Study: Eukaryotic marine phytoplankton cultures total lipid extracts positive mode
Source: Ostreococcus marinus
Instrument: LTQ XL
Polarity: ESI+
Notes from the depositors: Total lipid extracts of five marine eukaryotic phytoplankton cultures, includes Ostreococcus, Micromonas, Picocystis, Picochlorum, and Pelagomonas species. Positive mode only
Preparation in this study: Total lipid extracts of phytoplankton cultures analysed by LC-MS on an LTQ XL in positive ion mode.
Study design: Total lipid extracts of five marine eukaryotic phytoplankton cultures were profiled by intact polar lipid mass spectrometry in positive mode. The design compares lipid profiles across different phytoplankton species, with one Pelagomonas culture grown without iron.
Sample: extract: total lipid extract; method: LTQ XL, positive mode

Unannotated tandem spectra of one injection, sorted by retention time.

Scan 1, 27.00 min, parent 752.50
ion at 656.2633, 1
ion at 649.4720, 3
ion at 644.6494, 1
ion at 604.2888, 1
ion at 585.3621, 3
ion at 576.2390, 1
ion at 548.3561, 1
ion at 546.4040, 3
ion at 528.3687, 2
ion at 523.4261, 22
ion at 522.3422, 100
ion at 520.2946, 7
ion at 505.3880, 14
ion at 504.3393, 55
ion at 503.4249, 2
ion at 502.2897, 3
ion at 495.2921, 16
ion at 494.3562, 70
ion at 477.3442, 10
ion at 476.3565, 36
ion at 469.3110, 2
ion at 468.2572, 3
ion at 467.3177, 15
ion at 466.3026, 77
ion at 450.3699, 1
ion at 449.3380, 15
ion at 448.2703, 58
ion at 442.3478, 2
ion at 424.2336, 1
ion at 401.2744, 2
ion at 373.3016, 1
ion at 345.1987, 3
ion at 332.3607, 1
ion at 236.1586, 6

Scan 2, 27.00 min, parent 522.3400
ion at 505.4306, 16
ion at 504.4206, 85
ion at 424.4820, 3
ion at 401.1778, 9
ion at 398.3086, 2
ion at 384.0371, 1
ion at 372.4172, 3
ion at 371.2077, 2
ion at 356.2947, 2
ion at 290.2899, 10
ion at 287.1804, 2
ion at 281.2973, 3
ion at 268.8268, 1
ion at 259.3205, 2
ion at 237.0156, 23
ion at 236.1633, 100
ion at 221.9203, 2
ion at 218.1784, 1
ion at 205.1292, 3
ion at 200.1824, 4
ion at 188.9629, 2
ion at 187.0030, 2
ion at 181.0864, 3
ion at 171.8641, 1
ion at 169.8466, 2
ion at 160.9940, 1
ion at 158.9895, 10
ion at 157.1203, 4
ion at 144.1072, 2

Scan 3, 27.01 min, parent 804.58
ion at 788.3151, 2
ion at 787.3912, 27
ion at 786.7888, 4
ion at 769.4180, 4
ion at 708.5937, 2
ion at 700.6878, 2
ion at 668.4129, 3
ion at 628.3512, 3
ion at 588.4332, 2
ion at 561.4523, 19
ion at 559.2243, 3
ion at 547.3447, 30
ion at 546.3181, 100
ion at 543.4876, 11
ion at 539.2633, 24
ion at 529.4117, 12
ion at 528.3623, 41
ion at 521.3947, 6
ion at 520.3268, 29
ion at 511.2068, 14
ion at 503.3968, 4
ion at 502.3611, 18
ion at 495.2372, 12
ion at 494.3115, 54
ion at 477.3403, 12
ion at 476.3212, 58
ion at 437.3137, 1
ion at 426.3785, 2
ion at 373.2346, 2
ion at 333.3333, 4
ion at 313.2148, 6
ion at 285.2737, 9
ion at 259.1610, 5
ion at 241.2370, 2
ion at 236.1561, 4
ion at 231.0921, 2

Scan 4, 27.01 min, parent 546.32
ion at 529.3271, 34
ion at 528.3019, 97
ion at 490.7133, 2
ion at 476.2581, 2
ion at 468.3116, 5
ion at 438.4649, 4
ion at 434.0003, 1
ion at 410.4539, 5
ion at 398.3698, 2
ion at 385.3450, 2
ion at 384.1957, 1
ion at 372.3516, 3
ion at 371.2704, 1
ion at 370.0231, 2
ion at 359.3271, 2
ion at 358.3553, 3
ion at 344.1069, 4
ion at 330.0782, 5
ion at 317.1065, 1
ion at 290.0073, 14
ion at 237.2237, 9
ion at 236.1781, 100
ion at 234.2191, 2
ion at 228.0533, 2
ion at 222.2475, 4
ion at 219.2043, 3
ion at 217.9816, 1
ion at 213.1963, 6
ion at 199.9305, 2
ion at 199.1382, 1
ion at 173.1740, 4
ion at 171.9388, 4
ion at 168.9216, 1
ion at 165.1335, 1
ion at 152.9600, 5
ion at 151.9982, 2

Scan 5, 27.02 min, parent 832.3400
ion at 815.4391, 100
ion at 814.6521, 6
ion at 813.2781, 6
ion at 797.3915, 14
ion at 654.5400, 2
ion at 606.3635, 2
ion at 605.3328, 2
ion at 589.3707, 81
ion at 587.5056, 4
ion at 577.2431, 3
ion at 571.4412, 28
ion at 559.1777, 16
ion at 555.2761, 4
ion at 548.4919, 4
ion at 547.4648, 23
ion at 546.3607, 70
ion at 539.2158, 64
ion at 537.3295, 3
ion at 530.3303, 2
ion at 529.3386, 10
ion at 528.3563, 36
ion at 523.4886, 5
ion at 522.4180, 28
ion at 521.3858, 9
ion at 520.3127, 31
ion at 505.4478, 4
ion at 504.3904, 19
ion at 503.4422, 11
ion at 502.3185, 28
ion at 465.1874, 3
ion at 351.2370, 3
ion at 333.1534, 15
ion at 313.1957, 45
ion at 311.3332, 2
ion at 259.1099, 15
ion at 241.2094, 4

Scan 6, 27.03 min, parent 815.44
ion at 797.4321, 12
ion at 796.7607, 2
ion at 779.4980, 2
ion at 761.2934, 7
ion at 743.4547, 4
ion at 719.6708, 1
ion at 717.3904, 2
ion at 679.7089, 1
ion at 613.2959, 3
ion at 589.5161, 100
ion at 588.4109, 4
ion at 587.2918, 2
ion at 577.0301, 4
ion at 571.3406, 4
ion at 559.2786, 13
ion at 547.1688, 1
ion at 539.1453, 15
ion at 479.1630, 2
ion at 467.2855, 1
ion at 465.1956, 2
ion at 431.1489, 2
ion at 333.2647, 8
ion at 315.2927, 2
ion at 313.1738, 19
ion at 275.2990, 2
ion at 259.1335, 13
ion at 241.1748, 7
ion at 231.0697, 1

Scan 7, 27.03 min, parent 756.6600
ion at 721.3815, 5
ion at 546.3359, 3
ion at 528.3585, 3
ion at 524.4951, 2
ion at 523.3380, 6
ion at 522.3961, 7
ion at 521.3857, 2
ion at 513.1575, 5
ion at 512.2944, 10
ion at 511.1935, 82
ion at 505.3820, 2
ion at 504.4690, 3
ion at 499.3412, 4
ion at 498.3556, 26
ion at 497.3707, 25
ion at 496.4222, 31
ion at 495.4526, 100
ion at 494.4232, 27
ion at 481.3530, 1
ion at 480.3816, 10
ion at 479.4112, 11
ion at 478.3177, 12
ion at 477.3486, 12
ion at 476.3122, 15
ion at 470.3932, 4
ion at 469.3038, 2
ion at 452.2375, 3
ion at 451.2735, 2
ion at 450.3789, 1
ion at 446.3575, 4
ion at 437.1274, 8
ion at 428.3922, 2
ion at 302.9954, 3
ion at 286.2424, 4
ion at 285.2583, 71
ion at 236.2389, 2

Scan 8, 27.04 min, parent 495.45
ion at 478.3139, 40
ion at 477.2940, 25
ion at 476.3318, 46
ion at 411.3988, 1
ion at 398.4505, 1
ion at 382.0588, 1
ion at 375.3058, 2
ion at 374.2097, 1
ion at 373.3356, 2
ion at 357.2511, 1
ion at 346.2077, 1
ion at 344.0060, 2
ion at 335.2198, 2
ion at 290.1848, 1
ion at 253.2070, 1
ion at 243.2121, 1
ion at 238.2395, 1
ion at 237.1825, 8
ion at 236.1538, 100
ion at 218.2604, 1
ion at 211.1122, 32
ion at 201.0937, 2
ion at 200.2540, 1
ion at 193.1431, 2
ion at 185.1977, 1
ion at 173.1779, 1
ion at 171.2121, 2
ion at 162.1095, 3
ion at 151.1563, 1
ion at 144.0771, 5

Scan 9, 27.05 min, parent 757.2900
ion at 739.3656, 4
ion at 738.4844, 3
ion at 713.3359, 85
ion at 669.4233, 42
ion at 651.0854, 8
ion at 625.3362, 14
ion at 581.4103, 8
ion at 563.2115, 10
ion at 547.3083, 95
ion at 537.2219, 10
ion at 529.2233, 7
ion at 519.2407, 13
ion at 517.1577, 4
ion at 503.3214, 10
ion at 493.2339, 18
ion at 485.4218, 10
ion at 475.5583, 3
ion at 459.2276, 26
ion at 449.4146, 13
ion at 441.2310, 15
ion at 431.4325, 3
ion at 425.0680, 7
ion at 405.4187, 5
ion at 399.3176, 9
ion at 397.1135, 36
ion at 381.1611, 5
ion at 353.1675, 44
ion at 343.1335, 100
ion at 327.0466, 5
ion at 311.2530, 4
ion at 309.0790, 82
ion at 299.0554, 57
ion at 267.1239, 13
ion at 265.0753, 41
ion at 239.1538, 3
ion at 220.9671, 16

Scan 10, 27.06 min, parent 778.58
ion at 760.3061, 4
ion at 722.5388, 1
ion at 708.5554, 1
ion at 682.4833, 1
ion at 674.5262, 2
ion at 670.3955, 2
ion at 668.5306, 1
ion at 642.4122, 2
ion at 630.3942, 1
ion at 602.4868, 1
ion at 549.4609, 2
ion at 548.3791, 7
ion at 547.3085, 16
ion at 546.3334, 15
ion at 530.5057, 3
ion at 529.3618, 6
ion at 528.3828, 6
ion at 522.4299, 1
ion at 521.3039, 29
ion at 520.3015, 100
ion at 503.3698, 13
ion at 502.3177, 50
ion at 495.3299, 21
ion at 494.3631, 79
ion at 477.4231, 12
ion at 476.3630, 53
ion at 468.3141, 5
ion at 467.3055, 4
ion at 466.3767, 5
ion at 451.3880, 1
ion at 450.4103, 4
ion at 449.3323, 6
ion at 448.2692, 4
ion at 399.3223, 2
ion at 373.2793, 1
ion at 236.1891, 4

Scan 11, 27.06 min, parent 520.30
ion at 503.3524, 29
ion at 502.3694, 83
ion at 450.2968, 2
ion at 448.0581, 1
ion at 442.1855, 2
ion at 438.3108, 3
ion at 424.1698, 1
ion at 412.1781, 2
ion at 411.2415, 1
ion at 410.2288, 2
ion at 399.3601, 2
ion at 386.3372, 2
ion at 384.2299, 3
ion at 370.3035, 2
ion at 359.1062, 2
ion at 291.1126, 3
ion at 290.2442, 13
ion at 239.2768, 1
ion at 237.1316, 6
ion at 236.1418, 100
ion at 233.7993, 2
ion at 218.2730, 1
ion at 204.9565, 2
ion at 201.1408, 1
ion at 199.8163, 5
ion at 198.0786, 1
ion at 185.1461, 3
ion at 173.1211, 3
ion at 169.1618, 2
ion at 161.1657, 2
ion at 156.2024, 1
ion at 154.8908, 2
ion at 143.9706, 5

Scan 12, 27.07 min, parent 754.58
ion at 698.5643, 1
ion at 651.5858, 1
ion at 548.2828, 1
ion at 547.3807, 2
ion at 546.4096, 2
ion at 524.4135, 3
ion at 523.3809, 20
ion at 522.4319, 17
ion at 521.6818, 5
ion at 520.4109, 6
ion at 506.4485, 2
ion at 505.3493, 10
ion at 504.3984, 10
ion at 502.3613, 3
ion at 497.4579, 24
ion at 496.3705, 100
ion at 495.3572, 36
ion at 494.2949, 94
ion at 479.4128, 15
ion at 478.3489, 48
ion at 477.2897, 18
ion at 476.3107, 62
ion at 470.4343, 4
ion at 469.3093, 3
ion at 468.4265, 9
ion at 467.3350, 6
ion at 466.4216, 7
ion at 452.3380, 3
ion at 451.3702, 3
ion at 450.2676, 8
ion at 449.2930, 7
ion at 448.3054, 6
ion at 426.3107, 1
ion at 375.3328, 2
ion at 373.2709, 3
ion at 236.0800, 7

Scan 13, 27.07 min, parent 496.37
ion at 479.3882, 10
ion at 478.4356, 61
ion at 477.3114, 20
ion at 451.3327, 1
ion at 376.1685, 1
ion at 335.1568, 3
ion at 304.2953, 3
ion at 290.2390, 4
ion at 237.2360, 18
ion at 236.0976, 100
ion at 218.2060, 1
ion at 163.0971, 2
ion at 145.0679, 1
ion at 144.0621, 8

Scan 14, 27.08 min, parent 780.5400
ion at 724.5753, 1
ion at 632.5212, 1
ion at 631.4665, 1
ion at 630.1155, 2
ion at 549.4150, 3
ion at 548.4009, 2
ion at 547.3195, 3
ion at 546.3252, 5
ion at 531.4019, 1
ion at 529.3988, 3
ion at 528.3389, 2
ion at 523.3524, 24
ion at 522.3209, 100
ion at 521.3383, 36
ion at 520.3632, 25
ion at 505.4561, 10
ion at 504.3791, 40
ion at 503.3400, 19
ion at 502.3425, 15
ion at 497.3534, 2
ion at 496.3326, 10
ion at 495.3394, 37
ion at 494.3661, 76
ion at 479.4805, 2
ion at 478.3557, 6
ion at 477.3365, 28
ion at 476.3112, 61
ion at 470.2484, 2
ion at 469.3296, 1
ion at 468.2603, 2
ion at 452.3003, 2
ion at 451.4631, 2
ion at 401.4047, 1
ion at 374.2738, 1
ion at 373.2048, 4
ion at 236.2306, 6

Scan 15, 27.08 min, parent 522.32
ion at 505.2507, 8
ion at 504.3847, 80
ion at 503.3307, 26
ion at 494.2721, 1
ion at 444.4291, 2
ion at 424.2922, 3
ion at 411.5043, 9
ion at 410.4286, 2
ion at 396.1205, 1
ion at 384.9989, 1
ion at 382.3449, 2
ion at 361.3134, 2
ion at 360.1428, 2
ion at 344.1663, 7
ion at 330.4016, 1
ion at 306.2658, 2
ion at 291.1305, 6
ion at 290.2012, 2
ion at 287.2578, 1
ion at 259.1947, 2
ion at 250.9938, 1
ion at 237.1645, 14
ion at 236.0977, 100
ion at 225.1374, 2
ion at 221.9440, 2
ion at 218.2480, 4
ion at 217.0534, 2
ion at 205.2045, 1
ion at 204.0207, 4
ion at 190.9401, 2
ion at 187.0859, 1
ion at 178.9847, 2
ion at 171.2048, 3
ion at 158.9727, 1
ion at 156.1304, 1
ion at 144.0528, 5

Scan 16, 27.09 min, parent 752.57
ion at 656.5129, 2
ion at 614.4754, 1
ion at 604.5527, 1
ion at 585.4440, 2
ion at 547.3572, 1
ion at 546.2791, 1
ion at 523.4728, 24
ion at 522.3303, 80
ion at 521.4214, 2
ion at 520.4897, 4
ion at 505.3469, 12
ion at 504.3768, 46
ion at 502.4819, 2
ion at 495.3644, 22
ion at 494.3355, 100
ion at 477.2933, 10
ion at 476.3011, 40
ion at 469.3645, 1
ion at 468.3828, 4
ion at 467.3943, 11
ion at 466.2701, 50
ion at 450.3781, 3
ion at 449.3679, 9
ion at 448.3036, 40
ion at 442.3116, 2
ion at 424.2220, 2
ion at 373.2275, 4
ion at 346.2989, 1
ion at 345.2658, 2
ion at 236.1678, 4

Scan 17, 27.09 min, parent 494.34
ion at 477.3159, 17
ion at 476.2926, 87
ion at 462.1474, 1
ion at 427.1586, 3
ion at 425.4669, 10
ion at 424.3723, 1
ion at 386.4531, 6
ion at 385.4753, 4
ion at 373.2677, 7
ion at 347.3939, 2
ion at 318.1816, 6
ion at 307.3797, 2
ion at 290.0920, 3
ion at 241.0070, 2
ion at 237.1649, 23
ion at 236.1573, 100
ion at 234.2186, 1
ion at 200.1775, 3
ion at 187.1031, 3
ion at 185.1800, 4
ion at 173.2046, 2
ion at 163.1578, 4
ion at 162.1673, 11
ion at 161.1599, 4
ion at 149.0872, 2
ion at 144.9374, 2
ion at 143.9602, 4

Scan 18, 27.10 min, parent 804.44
ion at 787.3237, 61
ion at 769.3835, 8
ion at 708.5834, 2
ion at 700.6057, 2
ion at 699.3672, 3
ion at 696.5680, 2
ion at 668.4225, 2
ion at 628.3901, 4
ion at 577.1476, 2
ion at 561.3344, 52
ion at 559.1844, 10
ion at 547.3658, 28
ion at 546.3609, 100
ion at 543.3831, 15
ion at 539.3240, 31
ion at 529.4107, 13
ion at 528.3084, 45
ion at 521.4473, 8
ion at 520.3858, 32
ion at 511.2763, 37
ion at 503.3408, 5
ion at 502.3068, 20
ion at 495.4092, 13
ion at 494.3525, 55
ion at 492.4818, 2
ion at 477.3195, 15
ion at 476.3115, 57
ion at 437.1575, 2
ion at 425.2861, 2
ion at 333.2560, 9
ion at 313.3046, 8
ion at 285.1843, 25
ion at 259.2344, 9
ion at 241.1383, 5
ion at 236.1943, 4
ion at 231.1933, 2

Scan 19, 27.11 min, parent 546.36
ion at 529.3616, 35
ion at 528.3547, 100
ion at 488.3309, 2
ion at 476.3233, 5
ion at 468.2305, 10
ion at 436.4943, 2
ion at 425.3017, 4
ion at 423.0777, 2
ion at 397.2313, 6
ion at 396.2133, 6
ion at 382.3715, 2
ion at 372.1759, 4
ion at 370.2183, 15
ion at 368.0290, 4
ion at 343.8373, 2
ion at 342.0501, 4
ion at 340.1630, 2
ion at 330.3861, 4
ion at 290.1815, 19
ion at 260.2128, 2
ion at 237.0983, 9
ion at 236.1325, 82
ion at 234.1144, 8
ion at 231.9969, 2
ion at 217.9725, 4
ion at 217.1755, 3
ion at 213.0669, 5
ion at 199.0664, 2
ion at 189.2381, 4
ion at 185.0727, 2
ion at 184.1784, 3
ion at 181.1365, 2
ion at 171.1903, 4
ion at 168.9843, 4
ion at 161.0605, 3
ion at 155.1544, 3

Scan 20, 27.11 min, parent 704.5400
ion at 687.2402, 3
ion at 686.2827, 6
ion at 648.5095, 1
ion at 609.5278, 1
ion at 608.3543, 1
ion at 543.2104, 2
ion at 500.3544, 1
ion at 496.5563, 1
ion at 495.4149, 21
ion at 494.3792, 95
ion at 478.2415, 1
ion at 477.3658, 16
ion at 476.3326, 50
ion at 475.4839, 27
ion at 474.3403, 98
ion at 472.4146, 1
ion at 467.4209, 17
ion at 466.2993, 72
ion at 458.4416, 1
ion at 457.4767, 13
ion at 456.3734, 49
ion at 449.3612, 13
ion at 448.3015, 53
ion at 447.3301, 24
ion at 446.3323, 100
ion at 429.3984, 8
ion at 428.3151, 38
ion at 374.3455, 1
ion at 373.3838, 3
ion at 353.2042, 4
ion at 345.2935, 3
ion at 325.2296, 2
ion at 285.2328, 3
ion at 236.1973, 15
ion at 201.1896, 1
ion at 200.1346, 3

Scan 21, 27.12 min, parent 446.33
ion at 429.3408, 14
ion at 428.3786, 41
ion at 369.3295, 4
ion at 286.2880, 2
ion at 285.2931, 31
ion at 237.1767, 12
ion at 236.0662, 100
ion at 229.1113, 3
ion at 200.1268, 1
ion at 145.0240, 1
ion at 144.0192, 5

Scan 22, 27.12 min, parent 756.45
ion at 754.5157, 10
ion at 721.3832, 7
ion at 546.3210, 3
ion at 528.4361, 2
ion at 524.4520, 2
ion at 523.3640, 5
ion at 522.3542, 10
ion at 521.6175, 2
ion at 520.3130, 4
ion at 512.9771, 8
ion at 511.1572, 87
ion at 506.3188, 2
ion at 505.4144, 2
ion at 504.3577, 3
ion at 502.4878, 2
ion at 499.4090, 3
ion at 498.4088, 14
ion at 497.3398, 25
ion at 496.3282, 74
ion at 495.3583, 100
ion at 494.3669, 58
ion at 480.3866, 5
ion at 479.3396, 10
ion at 478.3450, 30
ion at 477.3536, 13
ion at 476.3436, 39
ion at 470.4105, 4
ion at 468.3945, 6
ion at 452.3771, 3
ion at 450.2697, 4
ion at 446.5103, 2
ion at 437.1313, 7
ion at 375.2806, 2
ion at 303.0916, 3
ion at 285.2791, 67
ion at 236.1576, 4

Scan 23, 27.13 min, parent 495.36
ion at 478.4150, 37
ion at 477.4869, 24
ion at 476.3664, 49
ion at 440.2441, 2
ion at 424.2817, 1
ion at 388.2283, 1
ion at 375.1367, 3
ion at 373.3524, 4
ion at 370.1756, 1
ion at 342.4155, 1
ion at 335.2895, 2
ion at 333.1124, 2
ion at 290.0661, 3
ion at 241.2903, 1
ion at 237.1558, 5
ion at 236.1006, 100
ion at 217.9850, 1
ion at 211.1560, 28
ion at 200.1686, 2
ion at 193.0262, 5
ion at 187.1855, 1
ion at 184.9881, 1
ion at 175.1256, 2
ion at 171.1376, 2
ion at 162.0899, 2
ion at 158.9455, 2
ion at 150.8737, 2
ion at 145.1286, 1
ion at 144.0714, 9

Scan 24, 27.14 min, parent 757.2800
ion at 738.2402, 4
ion at 713.3004, 59
ion at 695.1854, 8
ion at 669.3503, 29
ion at 651.1236, 14
ion at 625.3793, 14
ion at 607.5367, 4
ion at 606.7817, 5
ion at 581.4324, 14
ion at 561.7880, 4
ion at 547.3524, 100
ion at 537.3059, 19
ion at 535.0643, 3
ion at 503.1700, 7
ion at 493.2372, 13
ion at 485.0991, 13
ion at 459.1608, 17
ion at 449.2645, 4
ion at 441.2756, 11
ion at 415.2067, 5
ion at 405.2593, 3
ion at 397.0860, 28
ion at 381.0535, 5
ion at 371.3760, 10
ion at 355.0032, 10
ion at 353.0151, 22
ion at 343.2123, 71
ion at 311.2162, 8
ion at 309.1424, 36
ion at 299.1753, 59
ion at 283.1083, 4
ion at 267.0839, 7
ion at 265.0713, 13
ion at 262.8979, 3
ion at 255.1460, 11
ion at 221.1206, 19

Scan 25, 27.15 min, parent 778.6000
ion at 760.1767, 5
ion at 708.5369, 1
ion at 675.4610, 1
ion at 674.4534, 2
ion at 670.5108, 1
ion at 642.4778, 2
ion at 630.4789, 1
ion at 602.4244, 1
ion at 549.4257, 2
ion at 548.4438, 8
ion at 547.4370, 20
ion at 546.3267, 18
ion at 530.4820, 3
ion at 529.3711, 9
ion at 528.3387, 7
ion at 522.2056, 2
ion at 521.3344, 28
ion at 520.3504, 100
ion at 503.3792, 9
ion at 502.3583, 44
ion at 495.4390, 17
ion at 494.3260, 73
ion at 477.3702, 12
ion at 476.3405, 47
ion at 469.4668, 1
ion at 468.2982, 5
ion at 467.3972, 8
ion at 466.3251, 6
ion at 450.3752, 4
ion at 449.3270, 9
ion at 448.3175, 9
ion at 399.2476, 2
ion at 373.2181, 2
ion at 236.2010, 4

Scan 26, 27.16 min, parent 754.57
ion at 657.4032, 2
ion at 646.5311, 2
ion at 550.3310, 1
ion at 524.4469, 3
ion at 523.4171, 22
ion at 522.3435, 21
ion at 521.3173, 3
ion at 520.3823, 6
ion at 507.4812, 1
ion at 506.3373, 2
ion at 505.3704, 9
ion at 504.4615, 7
ion at 503.5977, 1
ion at 502.2944, 1
ion at 497.3320, 26
ion at 496.3050, 100
ion at 495.3328, 45
ion at 494.3300, 96
ion at 479.4069, 11
ion at 478.3629, 42
ion at 477.3718, 26
ion at 476.3053, 56
ion at 470.3593, 2
ion at 469.3415, 2
ion at 468.3580, 11
ion at 467.3438, 8
ion at 466.2995, 6
ion at 452.4694, 2
ion at 451.8353, 1
ion at 450.3259, 7
ion at 449.2637, 8
ion at 448.2968, 4
ion at 375.2800, 3
ion at 373.1848, 2
ion at 236.1125, 6
ion at 218.0433, 1

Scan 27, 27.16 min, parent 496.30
ion at 479.2986, 11
ion at 478.4081, 62
ion at 477.2997, 38
ion at 425.2359, 1
ion at 398.1554, 1
ion at 387.2126, 1
ion at 370.2279, 2
ion at 360.1191, 2
ion at 335.0112, 2
ion at 334.2362, 2
ion at 317.2438, 1
ion at 290.0952, 3
ion at 260.3064, 1
ion at 243.2358, 2
ion at 236.9445, 24
ion at 236.0767, 100
ion at 218.0586, 5
ion at 200.1244, 2
ion at 189.1665, 2
ion at 162.0711, 1
ion at 159.1652, 3
ion at 144.0668, 8
ion at 141.1138, 2

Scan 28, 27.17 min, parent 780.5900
ion at 642.5483, 2
ion at 549.4568, 3
ion at 548.3787, 3
ion at 547.4958, 4
ion at 546.4214, 5
ion at 531.5915, 1
ion at 530.6318, 2
ion at 529.3881, 3
ion at 528.5014, 2
ion at 523.4448, 27
ion at 522.3810, 100
ion at 521.4253, 52
ion at 520.3176, 34
ion at 505.4407, 11
ion at 504.3793, 43
ion at 503.4153, 24
ion at 502.3228, 14
ion at 497.3704, 2
ion at 496.4042, 14
ion at 495.3072, 47
ion at 494.3552, 80
ion at 478.4527, 6
ion at 477.4015, 35
ion at 476.3748, 71
ion at 470.4028, 2
ion at 469.2568, 2
ion at 468.3884, 2
ion at 467.6754, 2
ion at 466.3499, 1
ion at 452.4221, 2
ion at 451.4408, 1
ion at 450.3638, 2
ion at 401.4564, 2
ion at 400.3195, 1
ion at 373.1797, 3
ion at 236.1675, 6

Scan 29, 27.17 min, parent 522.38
ion at 505.3981, 20
ion at 504.3950, 76
ion at 503.3190, 39
ion at 502.6835, 3
ion at 451.4020, 4
ion at 425.1925, 3
ion at 424.3634, 2
ion at 412.3656, 2
ion at 410.2559, 5
ion at 407.6673, 4
ion at 402.3799, 3
ion at 401.4691, 11
ion at 398.2768, 2
ion at 397.3465, 2
ion at 385.3516, 6
ion at 384.3056, 6
ion at 373.3298, 2
ion at 372.1820, 6
ion at 368.1150, 2
ion at 362.1160, 2
ion at 334.9483, 2
ion at 333.2253, 2
ion at 291.2721, 4
ion at 290.2999, 10
ion at 237.1378, 13
ion at 236.0896, 100
ion at 217.9664, 7
ion at 200.1154, 4
ion at 196.1467, 3
ion at 194.7954, 2
ion at 191.1722, 3
ion at 175.0190, 2
ion at 171.2036, 2
ion at 169.1312, 2
ion at 162.0985, 5
ion at 143.9124, 8

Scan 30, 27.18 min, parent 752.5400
ion at 604.4194, 1
ion at 548.2529, 1
ion at 523.4620, 11
ion at 522.3606, 54
ion at 520.3235, 3
ion at 505.3804, 6
ion at 504.3524, 24
ion at 502.3801, 2
ion at 495.4168, 23
ion at 494.3806, 100
ion at 477.3254, 11
ion at 476.3578, 53
ion at 468.3206, 2
ion at 467.2985, 10
ion at 466.2976, 32
ion at 450.4086, 1
ion at 449.3732, 6
ion at 448.3582, 29
ion at 373.2809, 2
ion at 345.1905, 2
ion at 236.0518, 4
